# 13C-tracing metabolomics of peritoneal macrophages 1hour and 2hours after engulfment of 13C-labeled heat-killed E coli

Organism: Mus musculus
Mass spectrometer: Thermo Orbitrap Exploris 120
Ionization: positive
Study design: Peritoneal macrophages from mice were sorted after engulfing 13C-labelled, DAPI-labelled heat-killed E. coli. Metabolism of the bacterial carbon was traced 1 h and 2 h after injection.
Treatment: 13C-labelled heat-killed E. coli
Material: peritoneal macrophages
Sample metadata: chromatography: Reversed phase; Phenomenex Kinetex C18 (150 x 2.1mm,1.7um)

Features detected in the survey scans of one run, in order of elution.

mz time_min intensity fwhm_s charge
217.003 4.02 9.4e4 13 -
126.956 4.02 7.6e4 12 -
115.075 4.02 6.3e4 2 -
163.940 4.02 5.0e4 2 -
288.892 4.03 1.0e5 4 -
115.979 4.03 9.5e4 5 -
199.013 4.03 9.2e4 12 -
297.917 4.03 8.0e4 12 -
184.989 4.03 8.0e4 9 -
288.919 4.03 4.8e4 1 -
299.913 4.03 4.7e5 12 -
143.959 4.03 1.6e5 4 -
173.001 4.03 1.3e5 24 -
145.985 4.03 8.3e4 7 -
255.939 4.03 7.1e4 9 -
193.999 4.03 4.6e4 2 -
301.888 4.03 4.2e4 2 -
156.966 4.04 5.9e5 8 -
91.009 4.04 1.2e5 2 -
363.790 4.04 9.6e4 11 -
74.060 4.04 9.0e4 4 -
102.509 4.04 8.1e4 5 -
148.472 4.04 6.7e4 5 -
214.004 4.04 1.1e5 2 -
97.969 4.04 9.6e4 3 -
170.980 4.04 7.4e4 3 -
426.798 4.04 7.2e4 6 -
332.887 4.04 5.9e4 5 -
313.929 4.04 5.2e4 5 -
153.993 4.04 4.9e4 3 -
81.521 4.05 9.7e5 1 -
148.977 4.05 7.0e5 12 -
275.889 4.05 1.7e5 9 -
302.896 4.05 1.7e5 9 -
174.977 4.05 1.5e5 9 -
101.012 4.05 1.3e5 2 -
449.814 4.05 1.1e5 8 -
278.897 4.05 1.1e5 8 -
300.921 4.05 8.6e4 5 -
227.200 4.05 7.5e4 1 -
271.894 4.05 4.9e4 5 -
304.892 4.05 9.1e5 15 1
146.961 4.05 2.6e5 16 -
404.816 4.05 2.1e5 12 -
117.935 4.05 1.2e5 2 -
182.990 4.05 1.1e5 5 -
167.982 4.05 1.1e5 11 -
83.039 4.05 7.3e4 5 -
254.949 4.05 7.1e4 8 -
173.985 4.05 5.9e4 3 -
292.868 4.05 4.5e4 4 -
303.058 4.05 4.3e4 2 -
130.967 4.06 9.7e5 14 -
133.975 4.06 1.2e5 2 -
78.501 4.06 1.1e5 2 -
175.492 4.06 7.5e4 2 -
88.076 4.06 6.6e4 2 -
264.873 4.06 6.5e4 4 -
494.812 4.06 4.6e4 2 -
154.992 4.06 2.7e5 2 -
120.026 4.06 1.3e5 3 -
274.901 4.06 9.7e4 13 -
158.966 4.06 9.0e4 7 -
119.517 4.06 6.3e4 4 -
135.970 4.06 5.9e4 2 -
139.982 4.06 4.0e4 2 -
183.988 4.06 7.8e5 11 -
294.863 4.06 3.1e5 13 -
145.035 4.06 1.0e5 12 -
269.211 4.06 7.8e4 9 -
163.491 4.06 5.0e4 2 -
381.801 4.06 5.0e4 5 -
81.521 4.07 1.0e6 1 -
98.016 4.07 2.1e5 12 -
132.978 4.07 8.2e4 12 -
373.887 4.07 5.4e4 14 -
211.940 4.07 5.4e4 3 -
153.998 4.07 5.1e4 2 -
172.996 4.07 9.7e4 6 -
72.937 4.07 9.6e4 4 -
202.012 4.07 8.4e4 2 -
190.988 4.07 7.5e4 9 -
153.091 4.07 4.5e4 2 -
189.008 4.07 4.2e4 3 -
276.897 4.08 6.8e5 17 -
98.514 4.08 4.6e5 2 -
119.029 4.08 3.1e5 3 -
162.998 4.08 1.8e5 17 -
182.990 4.08 1.1e5 5 -
104.030 4.08 1.0e5 11 -
114.961 4.08 9.3e4 13 -
69.495 4.08 9.1e4 3 -
100.112 4.08 6.9e4 2 -
170.979 4.08 6.4e4 3 -
86.006 4.08 6.0e4 2 -
133.530 4.08 5.8e4 2 -
215.440 4.08 5.7e4 3 -
196.997 4.08 5.1e4 2 -
128.951 4.08 9.4e5 9 -
109.524 4.08 3.3e5 2 -
